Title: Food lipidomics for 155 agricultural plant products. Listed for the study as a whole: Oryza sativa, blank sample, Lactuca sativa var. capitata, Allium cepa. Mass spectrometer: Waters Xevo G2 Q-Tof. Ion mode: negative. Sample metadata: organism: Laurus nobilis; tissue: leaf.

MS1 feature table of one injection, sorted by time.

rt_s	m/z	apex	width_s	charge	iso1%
458	142.883	5.2e2	3	-	-
458	1013.807	4.2e2	6	-	-
458	124.053	2.7e2	2	-	-
458	672.473	6.1e2	4	-	-
459	746.602	7.9e2	2	-	-
459	748.619	4.4e2	3	-	-
459	1039.845	2.6e2	2	-	-
459	159.976	5.9e2	2	-	-
459	1014.835	1.9e2	2	-	-
459	219.851	6.1e2	3	-	-
459	199.805	4.0e2	2	-	-
459	696.466	3.6e2	2	-	-
459	670.459	8.6e2	2	-	-
459	694.470	3.0e2	2	-	-
459	674.500	3.0e2	2	-	-
460	139.005	4.1e2	2	-	-
460	257.820	3.6e2	2	-	-
460	1012.781	3.1e2	2	-	-
460	116.932	2.0e2	2	-	-
460	1561.129	2.0e2	2	-	-
460	753.643	1.9e2	2	-	-
460	111.007	2.9e2	2	-	-
460	729.427	2.8e2	2	-	-
460	990.800	7.2e2	2	-	-
460	912.694	1.9e2	2	-	-
460	732.432	1.9e2	2	-	-
460	180.839	7.3e2	2	-	-
460	109.037	6.2e2	2	-	-
460	255.824	3.9e2	4	-	-
460	694.456	2.0e2	4	-	-
461	144.883	7.6e2	1	-	-
461	1525.159	6.5e2	5	-	-
461	1072.891	2.4e2	2	-	-
461	197.806	6.5e2	2	-	-
461	673.480	6.2e2	6	-	-
461	199.809	3.6e2	4	-	-
461	1560.145	2.8e2	2	-	-
461	756.448	2.1e2	2	-	-
461	747.610	6.3e2	4	-	-
461	299.208	4.5e2	3	-	-
461	696.461	3.7e2	2	-	-
461	911.687	2.8e2	2	-	-
461	732.460	2.0e2	5	-	-
462	672.469	4.7e2	3	-	-
462	1071.895	3.2e2	3	-	-
462	101.937	2.6e2	2	-	-
462	121.046	2.0e2	3	-	-
462	180.842	8.1e2	4	-	-
462	221.849	3.3e2	2	-	-
462	187.946	4.0e2	3	-	-
462	758.461	3.0e2	2	-	-
462	698.489	2.1e2	5	-	-
463	746.616	7.8e2	3	-	-
463	693.454	6.6e2	4	-	-
463	219.846	6.2e2	3	-	-
463	1524.158	4.2e2	2	-	-
463	937.530	2.6e2	2	-	-
463	674.477	2.3e2	3	-	-
463	146.963	2.1e2	2	-	-
463	136.047	3.5e2	1	-	-
463	700.493	2.2e2	2	-	-
463	611.543	6.0e2	3	-	-
463	672.484	4.6e2	2	-	-
464	300.207	2.0e2	2	-	-
464	133.012	4.6e2	4	-	-
464	120.056	2.2e2	1	-	-
464	673.491	5.6e2	2	-	-
464	322.716	4.4e2	6	-	-
464	320.717	3.8e2	5	-	-
465	199.804	2.9e2	4	-	-
465	734.461	2.5e2	2	-	-
465	1035.827	2.5e2	2	-	-
465	162.843	2.4e2	6	-	-
465	320.722	2.8e2	2	-	-
465	221.844	2.8e2	3	-	-
465	1020.857	2.2e2	1	-	-
465	862.687	7.2e2	2	-	-
465	187.943	3.2e2	2	-	-
465	182.838	3.1e2	4	-	-
465	1019.833	2.0e2	4	-	-
466	937.522	3.4e2	2	-	-
466	696.462	3.1e2	2	-	-
466	107.025	2.4e2	2	-	-
466	130.040	2.1e2	3	-	-
466	697.481	3.1e2	6	-	-
466	101.934	2.2e2	5	-	-
466	699.499	2.1e2	2	-	-
466	432.625	2.0e2	3	-	-
466	195.813	7.3e2	4	-	-
466	191.019	4.6e2	14	-	-
466	121.040	2.3e2	3	-	-
466	485.280	2.0e2	3	-	-
466	977.807	3.0e2	4	-	-
466	137.029	2.2e2	5	-	-
466	1023.828	2.0e2	4	-	-
467	1038.812	2.5e2	2	-	-
467	1098.912	2.3e2	5	-	-
467	674.487	2.1e2	5	-	-
467	1034.820	2.1e2	6	-	-
467	1082.923	2.0e2	9	-	-
468	1074.824	2.3e2	4	-	-
468	695.472	5.6e2	3	-	-
468	612.537	3.0e2	5	-	-
469	134.037	2.0e2	5	-	-
470	1011.796	7.3e2	6	-	-
470	219.848	7.1e2	7	-	-
470	1496.222	5.8e2	3	1	115
470	977.824	3.4e2	5	-	-
470	691.435	3.1e2	10	-	-
470	694.464	3.0e2	2	-	-
470	199.807	3.0e2	5	-	-
470	146.967	2.5e2	9	-	-
470	1014.797	2.0e2	4	-	-
471	123.051	4.3e2	5	-	-
471	1071.889	3.4e2	3	-	-
471	673.482	7.7e2	6	-	-
471	1108.927	4.4e2	2	-	-
471	1039.839	3.4e2	6	-	-
472	1053.808	3.8e2	2	-	-
472	763.595	2.4e2	5	-	-
472	1073.885	2.0e2	6	-	-
472	1107.915	2.0e2	5	-	-
473	611.544	5.2e2	3	-	-
473	938.542	2.6e2	4	-	-
473	111.010	5.9e2	5	-	-
473	1081.904	3.6e2	5	-	-
473	1065.859	2.7e2	4	-	-
474	672.471	5.3e2	8	-	-
474	286.751	4.4e2	5	-	-
474	1003.845	7.8e2	3	1	80
474	674.484	2.4e2	4	-	-
474	133.016	2.3e2	9	-	-
474	1043.864	2.1e2	3	-	-
474	146.880	2.0e2	4	-	-
475	693.460	4.0e2	3	-	-
475	257.819	3.5e2	7	-	-
475	199.803	3.4e2	4	-	-
475	162.838	2.3e2	3	-	-
475	1020.832	2.2e2	5	-	-
476	191.016	3.3e2	4	-	-
476	670.457	6.3e2	6	-	-
476	187.943	2.6e2	3	-	-
477	219.844	6.1e2	6	-	-
477	1039.840	3.2e2	5	-	-
477	1005.855	2.7e2	2	-	-
477	1019.843	5.7e2	3	-	-
477	1029.868	2.8e2	5	-	-
477	1054.806	4.5e2	1	-	-
477	1039.821	4.4e2	4	-	-
477	672.465	7.2e2	3	-	-
477	106.044	6.5e2	2	-	-
477	696.467	2.5e2	3	-	-
477	134.036	2.1e2	4	-	-
478	221.839	3.1e2	2	-	-
478	123.054	2.9e2	2	-	-
478	693.451	5.1e2	2	-	-
478	697.483	2.6e2	5	-	-
478	937.534	2.3e2	3	-	-
478	698.495	2.2e2	1	-	-
479	101.933	2.0e2	2	-	-
479	691.434	6.4e2	3	-	-
479	1053.807	3.3e2	2	1	94
479	324.712	3.1e2	3	-	-
479	1040.848	3.1e2	2	-	-
479	120.059	2.4e2	2	-	-
479	144.883	4.9e2	11	-	-
479	1004.854	4.2e2	7	-	-
479	320.718	3.8e2	2	-	-
479	1044.846	3.4e2	4	-	-
479	1020.854	2.7e2	5	-	-
480	195.812	6.8e2	7	-	-
480	111.011	3.0e2	2	-	-
480	121.041	2.1e2	1	-	-
480	318.725	1.9e2	2	-	-
480	180.842	8.0e2	4	-	-
480	670.461	4.6e2	3	-	-
480	1005.832	2.2e2	2	-	-
480	197.810	6.1e2	3	-	-
480	1017.827	4.0e2	4	-	-
480	255.824	3.1e2	6	-	-
480	136.052	2.7e2	2	-	-
480	667.425	2.2e2	2	-	-
480	749.635	5.1e2	2	-	-
480	993.789	3.0e2	2	-	-
481	187.943	4.3e2	2	-	-
481	1081.811	3.5e2	1	-	-
481	754.437	2.3e2	1	-	-
481	734.454	1.9e2	3	-	-
481	144.878	8.3e2	1	-	-
481	695.468	5.9e2	4	-	-
481	736.483	2.7e2	1	-	-
481	937.542	2.3e2	4	-	-
481	983.773	2.0e2	3	-	-
481	158.973	7.0e2	2	-	-
481	148.046	1.9e2	3	-	-
482	299.201	7.4e2	6	-	-
482	121.039	3.8e2	3	-	-
482	130.037	3.3e2	1	-	-
482	485.286	2.0e2	2	-	-
482	1019.839	8.1e2	1	-	-
482	756.443	3.6e2	4	-	-
482	983.761	2.7e2	1	-	-
483	1003.843	6.8e2	1	-	-
483	699.497	3.6e2	1	-	-
483	673.477	6.8e2	8	-	-
483	219.850	3.6e2	1	-	-
483	124.049	1.9e2	3	-	-
483	199.806	5.0e2	5	-	-
483	320.714	4.2e2	3	-	-
483	139.000	3.4e2	1	-	-
484	219.844	4.7e2	2	-	-
484	322.714	3.8e2	7	-	-
484	123.058	3.3e2	3	-	-
484	187.941	2.6e2	7	-	-
484	691.427	3.2e2	2	-	-
484	693.441	6.4e2	3	-	-
484	1003.836	3.0e2	1	-	-
484	162.836	2.3e2	2	-	-
484	107.024	2.3e2	2	-	-
484	748.602	4.9e2	3	-	-
484	1029.862	2.6e2	2	-	-
484	762.643	2.0e2	1	-	-
485	221.846	5.0e2	2	-	-
485	300.210	2.0e2	2	-	-
486	750.620	4.2e2	3	-	-
486	124.050	4.1e2	1	-	-
486	937.559	2.9e2	3	-	-
486	121.042	2.4e2	3	-	-
486	734.454	2.2e2	1	-	-
486	160.049	2.0e2	2	-	-
486	255.820	5.4e2	1	-	-
487	1018.864	3.1e2	3	-	-
487	694.454	2.0e2	3	-	-
487	748.622	4.5e2	4	-	-
487	142.887	5.3e2	3	-	-
487	106.038	3.8e2	2	-	-
487	748.609	3.4e2	2	-	-
487	169.838	2.4e2	2	-	-
487	755.429	1.9e2	2	-	-
487	124.050	2.7e2	1	-	-
488	1019.857	3.1e2	3	-	-
488	1003.873	3.1e2	2	-	-
488	199.801	5.3e2	3	-	-
488	144.879	5.0e2	2	-	-
488	697.491	2.4e2	2	-	-
489	794.604	5.8e2	3	-	-
489	794.614	6.6e2	4	-	-
489	134.038	3.7e2	2	-	-
489	749.619	2.8e2	1	-	-
489	938.535	2.8e2	3	-	-
489	320.717	2.6e2	3	-	-
489	324.713	3.2e2	3	-	-
490	1018.827	5.4e2	3	-	-
490	199.808	3.7e2	2	-	-
490	159.980	3.4e2	1	-	-
490	197.809	7.6e2	4	-	-
490	1049.866	4.2e2	3	-	-
490	1039.820	3.0e2	2	-	-
491	795.625	4.7e2	2	-	-
491	221.845	3.7e2	3	-	-
491	201.956	2.3e2	2	-	-
491	123.055	4.3e2	2	-	-
491	195.810	5.8e2	3	-	-
491	673.478	5.6e2	2	-	-
491	1003.842	4.8e2	3	1	97
491	732.446	2.8e2	2	-	-
491	694.464	2.9e2	1	-	-
492	299.201	7.1e2	5	-	-
492	695.449	5.2e2	2	-	-
492	201.960	3.4e2	3	-	-
492	159.972	2.5e2	1	-	-
492	144.882	6.2e2	2	-	-
492	693.454	5.3e2	2	-	-
492	320.716	3.8e2	2	-	-
492	430.632	2.0e2	5	-	-
493	1049.841	2.8e2	4	-	-
493	180.842	7.3e2	2	-	-
493	122.036	2.3e2	2	-	-
493	697.478	5.4e2	3	-	-
493	673.486	5.0e2	2	-	-
493	189.865	3.0e2	2	-	-
494	748.608	4.7e2	2	-	-
494	255.826	3.3e2	3	-	-
494	670.462	4.7e2	2	-	-
494	749.616	2.1e2	2	-	-
495	106.039	3.8e2	1	-	-
495	191.018	6.1e2	3	-	-
495	695.470	7.5e2	4	1	32
495	199.803	4.8e2	3	-	-
495	322.716	3.0e2	2	-	-
496	672.483	4.1e2	1	-	-
496	158.897	2.3e2	2	-	-
496	670.452	5.7e2	3	-	-
496	130.041	2.1e2	3	-	-
497	160.836	6.1e2	1	-	-
497	673.485	4.9e2	6	-	-
497	994.836	3.4e2	1	-	-
497	1031.892	2.5e2	2	-	-
497	197.808	7.1e2	7	-	-
497	1020.856	5.9e2	2	-	-
497	993.816	2.3e2	4	-	-
497	142.883	5.2e2	3	-	-
497	756.443	2.3e2	2	-	-
498	693.452	6.5e2	4	1	36
498	195.815	4.9e2	2	-	-
498	133.016	3.0e2	3	-	-
498	187.940	2.5e2	2	-	-
498	1018.852	2.3e2	3	-	-
498	324.710	2.3e2	1	-	-
498	293.179	2.0e2	2	-	-
498	159.980	4.0e2	2	-	-
498	123.054	3.2e2	2	-	-
498	134.034	2.1e2	1	-	-
498	691.437	3.4e2	4	-	-
498	771.390	2.0e2	2	-	-
499	148.051	3.2e2	2	-	-
499	201.804	2.6e2	3	-	-
499	320.717	3.8e2	2	-	-
499	975.830	2.2e2	4	-	-
499	124.056	2.0e2	1	-	-
499	780.751	1.9e2	1	-	-
500	670.468	5.4e2	2	-	-
500	199.802	4.3e2	2	-	-
500	106.039	3.2e2	2	-	-
500	180.859	3.5e2	2	-	-
501	159.976	3.5e2	5	-	-
501	127.053	2.6e2	2	-	-
501	300.206	2.2e2	2	-	-
501	758.456	3.0e2	1	-	-
501	756.458	2.1e2	1	-	-
501	691.446	3.8e2	3	-	-
501	219.847	4.2e2	1	-	-
501	918.749	2.0e2	5	-	-
502	322.712	3.5e2	4	-	-
502	124.051	2.5e2	2	-	-
502	187.944	2.3e2	2	-	-
502	672.482	4.5e2	5	-	-
502	159.972	2.3e2	3	-	-
502	993.819	2.2e2	3	-	-
502	200.859	1.9e2	1	-	-
502	191.023	2.6e2	3	-	-
503	696.472	3.0e2	3	-	-
503	938.563	2.6e2	2	-	-
503	111.010	2.4e2	3	-	-
503	136.049	2.1e2	2	-	-
503	322.719	5.6e2	3	-	-
503	1023.845	2.8e2	3	-	-
503	485.290	1.9e2	2	-	-
504	202.942	2.2e2	2	-	-
504	732.452	3.6e2	2	-	-
504	695.475	3.9e2	2	-	-
505	673.473	4.9e2	2	-	-
505	320.714	4.2e2	3	-	-
505	133.018	2.4e2	3	-	-
505	1046.870	2.0e2	3	-	-
505	673.485	5.2e2	5	-	-
505	937.528	2.2e2	4	1	64
505	695.461	6.2e2	2	-	-
506	322.722	3.5e2	2	-	-
506	106.040	2.9e2	2	-	-
506	224.891	7.3e2	2	-	-
506	1011.802	6.5e2	5	1	91
506	697.500	2.7e2	2	-	-
506	139.008	2.5e2	4	-	-
507	107.023	4.7e2	1	-	-
507	101.935	3.1e2	5	-	-
507	116.929	1.9e2	4	-	-
507	144.883	3.4e2	3	-	-
507	157.928	2.0e2	2	-	-
507	693.451	6.6e2	2	-	-
507	978.835	3.3e2	3	-	-
507	320.721	3.1e2	3	-	-
507	221.838	2.8e2	2	-	-
508	187.944	2.1e2	2	-	-
508	319.230	2.1e2	4	-	-
508	101.934	2.5e2	2	-	-
508	123.056	2.3e2	2	-	-
508	611.546	2.3e2	2	-	-
509	322.716	5.3e2	3	-	-
509	221.843	5.1e2	1	-	-
509	754.442	4.0e2	2	-	-
509	670.463	5.9e2	2	-	-
509	748.625	3.6e2	1	-	-
509	191.019	3.9e2	5	-	-
509	150.066	2.2e2	2	-	-
510	670.452	5.3e2	2	-	-
510	111.009	2.0e2	2	-	-
510	106.040	3.8e2	3	-	-
510	322.710	3.0e2	3	-	-
511	238.867	3.5e2	1	-	-
511	694.457	1.9e2	4	-	-
511	673.480	6.1e2	3	-	-
511	219.844	3.7e2	2	-	-
511	124.054	2.4e2	3	-	-
511	699.486	2.0e2	4	-	-
511	159.977	2.2e2	2	-	-
512	697.478	2.2e2	3	-	-
512	673.491	7.1e2	3	-	-
512	139.049	2.1e2	3	-	-
512	180.857	2.1e2	2	-	-
